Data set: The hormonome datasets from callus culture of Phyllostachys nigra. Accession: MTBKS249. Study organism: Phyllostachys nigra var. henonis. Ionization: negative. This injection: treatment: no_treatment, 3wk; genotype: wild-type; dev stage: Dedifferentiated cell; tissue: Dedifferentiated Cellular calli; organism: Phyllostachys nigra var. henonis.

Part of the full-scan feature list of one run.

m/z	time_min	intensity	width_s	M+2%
290.988	6.07	1.7e3	3	-
291.073	6.08	3.8e3	8	-
289.025	6.13	2.7e3	3	-
289.048	6.13	2.2e3	4	-
291.091	6.13	1.1e5	5	-
291.182	6.16	1.1e5	5	-
291.172	6.17	2.8e4	3	-
289.166	6.17	1.7e6	3	-
289.076	6.20	1.3e3	2	-
291.161	6.22	1.5e3	9	-
289.112	6.24	1.3e3	4	-
291.128	6.33	2.2e4	8	-
291.164	6.33	6.3e3	4	-
291.063	6.36	5.2e3	4	-
289.113	6.37	1.2e5	4	-
289.093	6.37	2.9e4	12	-
291.181	6.40	1.2e5	8	-
289.120	6.44	3.7e4	4	-
291.108	6.44	7.5e4	8	-
291.091	6.47	4.5e5	5	-
291.145	6.47	8.5e4	9	-
289.166	6.47	1.2e6	7	-
291.135	6.48	7.3e4	3	-
289.130	6.49	2.6e5	5	-
291.161	6.51	2.6e3	9	-
291.197	6.52	1.8e3	5	-
289.104	6.56	8.2e3	4	-
289.140	6.59	3.0e3	3	-
289.142	6.59	3.0e3	5	-
291.036	6.60	1.4e3	2	-
289.049	6.61	1.4e3	3	-
291.172	6.63	1.5e4	8	-
289.166	6.63	9.6e5	8	-
289.075	6.66	6.9e3	8	-
291.196	6.67	2.6e3	6	-
291.181	6.70	7.9e4	9	-
289.130	6.71	2.9e5	5	-
291.126	6.75	1.8e3	4	-
291.118	6.76	4.1e3	3	-
291.195	6.76	1.9e3	6	-
291.135	6.86	1.2e4	8	-
291.096	6.88	7.4e5	5	-
289.130	6.89	3.7e5	5	-
291.063	6.91	3.4e4	4	-
289.179	6.91	6.8e3	8	-
289.202	6.91	2.1e3	3	-
289.183	6.92	1.2e4	5	-
289.084	6.92	1.1e4	7	-
289.105	6.95	1.1e4	5	-
291.145	6.95	2.5e5	5	-
291.052	6.98	2.6e3	17	-
289.049	7.00	3.9e3	5	-
289.032	7.00	2.4e3	4	-
291.171	7.04	3.1e4	6	-
289.166	7.04	1.8e6	6	-
291.072	7.04	4.4e3	11	-
289.092	7.11	4.4e5	5	-
291.123	7.12	2.0e3	3	-
291.196	7.12	2.0e3	6	-
291.136	7.14	1.1e4	8	-
289.084	7.16	1.9e4	7	-
291.091	7.18	7.6e4	8	-
291.181	7.21	9.2e4	17	-
289.049	7.23	2.2e3	10	-
291.145	7.23	3.6e5	5	-
291.171	7.26	3.2e4	5	-
289.166	7.26	1.9e6	5	-
291.160	7.29	2.1e3	14	-
289.103	7.31	6.1e3	4	-
289.049	7.31	3.1e3	8	-
289.062	7.35	1.3e4	26	-
289.083	7.35	4.5e4	5	-
290.988	7.36	1.7e3	14	-
289.149	7.36	2.1e4	10	-
289.120	7.38	2.4e4	4	-
291.099	7.40	6.9e4	5	-
289.112	7.40	3.2e3	8	-
289.073	7.42	4.7e3	3	-
291.125	7.43	1.7e3	5	-
291.196	7.43	1.2e3	2	-
289.112	7.47	1.7e3	3	-
291.091	7.49	9.1e4	4	-
140.983	7.53	7.5e2	2	-
141.050	7.53	2.5e3	2	-
140.994	7.53	7.5e2	3	-
137.044	7.54	1.0e4	4	-
137.052	7.54	3.7e3	3	-
137.050	7.55	4.9e3	4	-
137.061	7.56	2.7e3	17	-
140.986	7.56	3.4e4	4	-
141.056	7.56	2.7e4	8	-
141.092	7.56	1.3e4	6	-
136.991	7.58	2.1e3	4	-
141.031	7.59	4.6e3	29	-
137.036	7.62	3.1e3	9	-
140.986	7.63	4.1e4	13	-
141.017	7.65	3.9e4	48	-
137.020	7.66	1.3e4	6	-
136.991	7.66	2.3e3	5	-
137.004	7.73	2.4e3	21	-
141.002	7.74	5.8e2	3	-
137.097	7.76	1.2e3	10	-
141.056	7.79	1.5e4	4	-
140.986	7.82	4.1e4	2	-
137.030	7.84	7.9e2	3	-
140.986	7.86	3.8e4	4	-
137.036	7.86	3.5e3	15	-
137.061	7.89	3.5e3	8	-
141.019	7.92	2.1e4	71	-
140.986	7.95	3.6e4	4	-
136.974	7.96	1.6e3	5	-
136.991	7.98	2.9e3	22	-
136.999	8.00	1.2e3	30	-
141.059	8.00	1.0e3	3	-
141.050	8.03	9.0e5	6	-
137.061	8.04	1.2e4	5	-
137.036	8.04	3.2e3	5	-
137.019	8.09	1.3e3	3	-
140.986	8.09	3.0e4	2	-
137.024	8.12	2.3e5	13	-
140.986	8.17	4.6e4	8	-
141.092	8.18	1.4e4	17	-
137.061	8.25	3.5e3	5	-
137.004	8.27	1.7e3	2	-
140.983	8.27	1.2e3	7	-
137.097	8.29	4.2e3	5	-
141.067	8.30	7.8e2	3	-
136.991	8.41	2.0e3	13	-
137.004	8.44	1.4e3	18	-
140.986	8.46	3.9e4	2	-
137.052	8.47	1.1e3	6	-
137.036	8.48	3.6e3	33	-
140.989	8.48	8.8e2	2	-
137.049	8.49	1.5e3	6	-
141.056	8.52	9.1e3	2	-
141.002	8.54	1.6e3	12	-
140.994	8.55	6.2e2	3	-
137.097	8.55	1.2e3	8	-
137.061	8.56	2.8e3	4	-
136.999	8.58	1.7e3	8	-
140.986	8.58	4.6e4	5	-
136.991	8.59	1.9e3	9	-
141.056	8.61	9.8e3	5	-
141.038	8.61	8.1e3	5	-
141.092	8.63	2.6e4	6	-
141.056	8.66	1.2e4	3	-
137.044	8.67	1.2e3	23	-
349.096	8.73	9.3e3	4	-
347.118	8.74	1.9e4	5	-
347.099	8.74	8.5e3	6	-
349.133	8.76	6.4e3	7	-
347.147	8.78	1.8e4	4	-
349.224	8.79	2.3e4	9	-
349.105	8.80	3.7e4	9	-
347.172	8.81	3.9e5	4	-
349.187	8.83	1.6e5	5	-
349.177	8.83	2.9e4	5	-
347.162	8.86	6.3e4	4	-
349.151	8.86	4.6e5	18	-
349.169	8.89	2.6e3	3	-
347.145	8.89	1.1e4	4	-
347.066	8.96	2.0e3	2	-
348.970	8.96	2.8e3	3	-
347.079	8.96	3.0e3	12	-
347.227	8.98	2.8e3	6	-
347.191	9.03	1.3e5	5	-
347.126	9.05	4.9e4	14	-
349.163	9.06	2.1e6	4	-
347.227	9.07	4.8e3	5	-
347.117	9.09	1.2e4	6	-
349.223	9.10	3.1e4	9	-
347.055	9.15	1.6e3	4	-
349.094	9.22	3.5e5	4	-
349.187	9.23	2.3e5	11	-
347.007	9.24	1.9e3	2	-
347.146	9.24	5.6e3	6	-
347.227	9.24	5.6e3	5	-
349.105	9.25	2.9e4	8	-
346.962	9.26	2.7e3	6	-
347.079	9.27	1.9e3	2	-
349.069	9.30	1.5e3	3	-
347.039	9.32	2.0e3	3	-
347.079	9.34	2.4e3	4	-
349.162	9.38	5.9e3	5	-
347.126	9.40	1.4e5	7	-
349.214	9.40	2.8e3	9	-
347.135	9.42	5.3e5	4	-
349.141	9.43	4.3e4	7	-
346.995	9.45	8.6e4	47	-
347.227	9.45	4.7e3	9	-
349.162	9.46	2.5e3	3	-
347.198	9.47	5.8e3	4	-
347.118	9.48	4.9e3	3	-
179.056	9.53	4.3e3	5	-
179.083	9.58	3.0e3	7	-
179.088	9.64	7.5e4	5	-
179.014	9.65	2.8e4	64	-
174.049	9.66	1.3e3	14	-
174.122	9.70	9.2e2	7	-
179.119	9.71	1.1e4	5	-
